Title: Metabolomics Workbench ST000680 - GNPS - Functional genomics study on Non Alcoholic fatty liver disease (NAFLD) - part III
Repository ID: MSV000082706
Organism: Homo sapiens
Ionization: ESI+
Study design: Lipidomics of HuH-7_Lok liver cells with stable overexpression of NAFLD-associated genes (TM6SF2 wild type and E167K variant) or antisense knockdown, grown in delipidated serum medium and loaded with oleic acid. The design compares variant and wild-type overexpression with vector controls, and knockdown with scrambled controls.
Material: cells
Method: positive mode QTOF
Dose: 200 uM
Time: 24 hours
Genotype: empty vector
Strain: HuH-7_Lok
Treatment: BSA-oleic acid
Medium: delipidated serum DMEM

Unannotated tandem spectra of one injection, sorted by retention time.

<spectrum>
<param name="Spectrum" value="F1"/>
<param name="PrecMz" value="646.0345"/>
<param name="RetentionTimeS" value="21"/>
<m_z>216.8989 312.9194 328.9266 399.9572 419.9743 442.9612 605.0022 629.3209 646.0380</m_z>
<i>510 604 287 296 292 5693 401 396 9999</i>
</spectrum>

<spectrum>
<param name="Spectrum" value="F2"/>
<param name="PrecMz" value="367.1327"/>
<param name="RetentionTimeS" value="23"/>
<m_z>112.8953 114.8926 136.9414 202.9687 268.8317 284.9732 292.8756</m_z>
<i>9999 1164 529 856 9525 1677 1626</i>
</spectrum>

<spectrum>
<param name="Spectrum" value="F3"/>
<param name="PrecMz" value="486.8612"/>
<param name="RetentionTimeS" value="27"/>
<m_z>136.9382 176.8777 234.9144 290.9849 291.0772 307.0779 387.0908 388.8910 388.9506 389.0227 389.1009 389.1425 427.0594 486.8657</m_z>
<i>5277 1187 7126 1353 2964 1241 2294 1565 1611 1229 4826 1369 1980 9999</i>
</spectrum>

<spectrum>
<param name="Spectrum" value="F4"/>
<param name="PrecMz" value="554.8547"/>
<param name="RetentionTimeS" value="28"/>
<m_z>112.8963 136.9422 212.9738 277.0630 277.0808 292.8683 292.8818 359.0648 418.9303 456.8818 456.9390 457.1203 495.0882 554.8534</m_z>
<i>1786 1619 4403 3469 4396 2383 1792 6115 1926 5275 2586 9159 5600 9999</i>
</spectrum>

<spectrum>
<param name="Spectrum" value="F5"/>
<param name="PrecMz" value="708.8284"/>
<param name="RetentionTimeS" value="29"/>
<m_z>176.8696 234.9185 316.9143 332.8944 370.9003 414.8954 425.1415 427.1369 453.1704 512.8876 610.7511 610.8441 610.8792 708.8234</m_z>
<i>1232 1169 1745 3679 1102 2622 9999 1478 8495 1496 1413 4209 2003 4787</i>
</spectrum>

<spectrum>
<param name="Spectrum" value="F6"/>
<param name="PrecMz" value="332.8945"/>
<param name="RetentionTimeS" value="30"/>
<m_z>136.9398 234.9158 332.8951</m_z>
<i>9999 9462 3581</i>
</spectrum>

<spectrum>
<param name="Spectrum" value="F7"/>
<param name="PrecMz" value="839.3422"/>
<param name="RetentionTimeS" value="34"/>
<m_z>425.1374 453.1678 839.3426</m_z>
<i>3347 9999 1373</i>
</spectrum>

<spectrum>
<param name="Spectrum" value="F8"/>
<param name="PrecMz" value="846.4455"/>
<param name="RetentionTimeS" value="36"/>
<m_z>119.0859 281.1384 415.2118 432.2386 846.4435</m_z>
<i>1078 715 9999 5175 2544</i>
</spectrum>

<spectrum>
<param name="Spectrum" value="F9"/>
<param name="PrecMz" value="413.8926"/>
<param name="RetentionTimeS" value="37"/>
<m_z>88.1126 102.1319 111.0435 133.0602 134.0731 255.1267 280.1227 395.2468 397.1636 397.3330</m_z>
<i>9999 978 2040 2792 1120 3093 810 2887 6750 1930</i>
</spectrum>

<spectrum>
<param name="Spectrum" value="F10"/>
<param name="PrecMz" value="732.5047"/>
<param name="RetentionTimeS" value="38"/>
<m_z>318.3007 453.1671 454.1724 732.5098</m_z>
<i>9999 1312 1981 843</i>
</spectrum>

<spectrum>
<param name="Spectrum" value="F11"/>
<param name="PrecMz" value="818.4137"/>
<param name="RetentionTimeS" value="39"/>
<m_z>119.0857 281.1385 387.1834 404.2082 415.2118 432.2391 818.4154</m_z>
<i>1038 412 2771 1770 9999 6201 4050</i>
</spectrum>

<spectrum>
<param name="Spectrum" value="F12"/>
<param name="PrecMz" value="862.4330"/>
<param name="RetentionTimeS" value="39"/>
<m_z>119.0848 281.1422 297.1327 415.2119 431.2086 432.2393 448.2305</m_z>
<i>837 469 1218 9999 1493 6171 1142</i>
</spectrum>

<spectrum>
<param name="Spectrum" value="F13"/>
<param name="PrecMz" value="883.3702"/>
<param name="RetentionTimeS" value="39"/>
<m_z>453.1692 469.1616 883.3700</m_z>
<i>9999 2287 2419</i>
</spectrum>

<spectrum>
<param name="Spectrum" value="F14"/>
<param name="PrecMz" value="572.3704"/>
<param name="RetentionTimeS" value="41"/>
<m_z>158.1645 513.1793 572.3708</m_z>
<i>9999 616 2788</i>
</spectrum>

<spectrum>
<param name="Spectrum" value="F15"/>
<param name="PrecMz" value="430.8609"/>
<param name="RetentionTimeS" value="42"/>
<m_z>133.0651 151.0764 279.1227 281.1335 297.1330 415.2110</m_z>
<i>9999 494 1604 461 8915 1138</i>
</spectrum>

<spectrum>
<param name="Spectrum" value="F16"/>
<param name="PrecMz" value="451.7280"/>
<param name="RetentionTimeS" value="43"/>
<m_z>134.0679 207.0530 416.3322 434.2232 434.3408</m_z>
<i>6941 1726 4896 5000 9999</i>
</spectrum>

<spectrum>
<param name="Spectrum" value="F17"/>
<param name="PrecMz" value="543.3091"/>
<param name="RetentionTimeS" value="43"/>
<m_z>87.0556 128.1190 129.1022 129.1400 327.1978 328.2058 437.2040 453.1498 483.1920 490.1463 508.3873 526.3367 526.3933 543.3079</m_z>
<i>934 312 6723 381 585 380 1548 281 329 279 702 371 330 9999</i>
</spectrum>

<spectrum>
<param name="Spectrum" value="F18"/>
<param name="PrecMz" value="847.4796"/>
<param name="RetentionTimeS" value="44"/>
<m_z>119.0859 135.0801 281.1384 415.2133 416.2174 432.2399 433.2445</m_z>
<i>1332 409 721 9999 9916 4838 4995</i>
</spectrum>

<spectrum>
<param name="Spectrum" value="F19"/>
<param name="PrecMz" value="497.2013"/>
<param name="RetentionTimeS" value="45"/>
<m_z>83.0643 129.1007 139.0236 143.0193 153.0472 155.0185 169.0348 185.0299 229.0556 230.2500 363.1316 437.1972 438.2065 497.2050</m_z>
<i>149 93 159 191 149 251 240 137 1369 117 2038 1606 181 9999</i>
</spectrum>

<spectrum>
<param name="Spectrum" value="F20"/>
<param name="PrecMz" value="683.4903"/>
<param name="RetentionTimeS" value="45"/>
<m_z>269.2938 437.1924 453.1633 683.4938</m_z>
<i>9999 1961 532 2680</i>
</spectrum>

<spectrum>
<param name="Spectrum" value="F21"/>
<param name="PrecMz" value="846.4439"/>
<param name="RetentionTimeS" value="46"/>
<m_z>119.0856 281.1385 415.2122 432.2389 846.4464</m_z>
<i>923 620 9999 3283 1839</i>
</spectrum>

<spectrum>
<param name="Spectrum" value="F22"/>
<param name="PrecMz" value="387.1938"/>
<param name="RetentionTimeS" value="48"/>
<m_z>83.0499 175.0149 231.0784 275.0680 313.1198 314.1225 331.1304 370.1849 387.1944</m_z>
<i>353 2929 490 877 1078 3523 8481 5834 9999</i>
</spectrum>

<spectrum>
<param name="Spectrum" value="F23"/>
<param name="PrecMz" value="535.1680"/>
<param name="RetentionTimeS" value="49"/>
<m_z>437.1944 453.1685 475.1524 535.1705</m_z>
<i>1038 9999 1793 3266</i>
</spectrum>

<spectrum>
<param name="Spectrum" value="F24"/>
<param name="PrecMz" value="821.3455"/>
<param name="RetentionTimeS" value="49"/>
<m_z>407.1388 407.1799 437.1963 453.1683 821.3478</m_z>
<i>1203 521 959 9999 1805</i>
</spectrum>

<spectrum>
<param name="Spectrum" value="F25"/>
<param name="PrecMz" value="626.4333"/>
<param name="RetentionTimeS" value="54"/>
<m_z>230.2472 626.4419</m_z>
<i>9999 6796</i>
</spectrum>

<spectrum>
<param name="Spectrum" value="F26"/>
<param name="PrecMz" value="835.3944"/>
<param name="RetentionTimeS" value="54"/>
<m_z>420.1888 421.2006 437.1934 835.3939</m_z>
<i>448 5532 9999 7387</i>
</spectrum>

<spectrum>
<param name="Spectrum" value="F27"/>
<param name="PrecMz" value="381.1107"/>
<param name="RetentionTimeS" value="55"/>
<m_z>102.1269 103.1325 133.0612 157.1105 171.0649 185.0909 239.1385 260.9577 299.1624 321.1341 321.2193 323.2219 363.2841 381.1111</m_z>
<i>698 281 200 98 265 213 189 154 525 448 202 110 127 9999</i>
</spectrum>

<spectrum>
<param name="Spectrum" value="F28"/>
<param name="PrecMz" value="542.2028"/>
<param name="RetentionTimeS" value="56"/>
<m_z>184.0729 230.2491 413.0596 469.1201 525.1815 542.2084</m_z>
<i>513 579 1147 5786 9999 2912</i>
</spectrum>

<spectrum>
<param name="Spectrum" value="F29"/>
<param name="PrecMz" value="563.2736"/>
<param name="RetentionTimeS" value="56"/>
<m_z>59.0625 133.0636 285.1664 416.2097 429.1968 459.1753 503.1290 503.1552 527.0919 529.8920 546.2577 546.2955 561.4780 563.2737</m_z>
<i>571 79 123 176 81 362 84 106 90 72 147 179 163 9999</i>
</spectrum>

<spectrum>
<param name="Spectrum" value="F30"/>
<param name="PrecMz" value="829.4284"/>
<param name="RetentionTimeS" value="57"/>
<m_z>263.1224 397.2120 398.2156 400.2227 414.2249 415.1872 415.2253 416.2198 423.1579 432.2418 433.2462 732.5490 812.5109 829.4391</m_z>
<i>875 1239 1638 845 2292 861 2247 1363 676 1171 1074 1428 936 9999</i>
</spectrum>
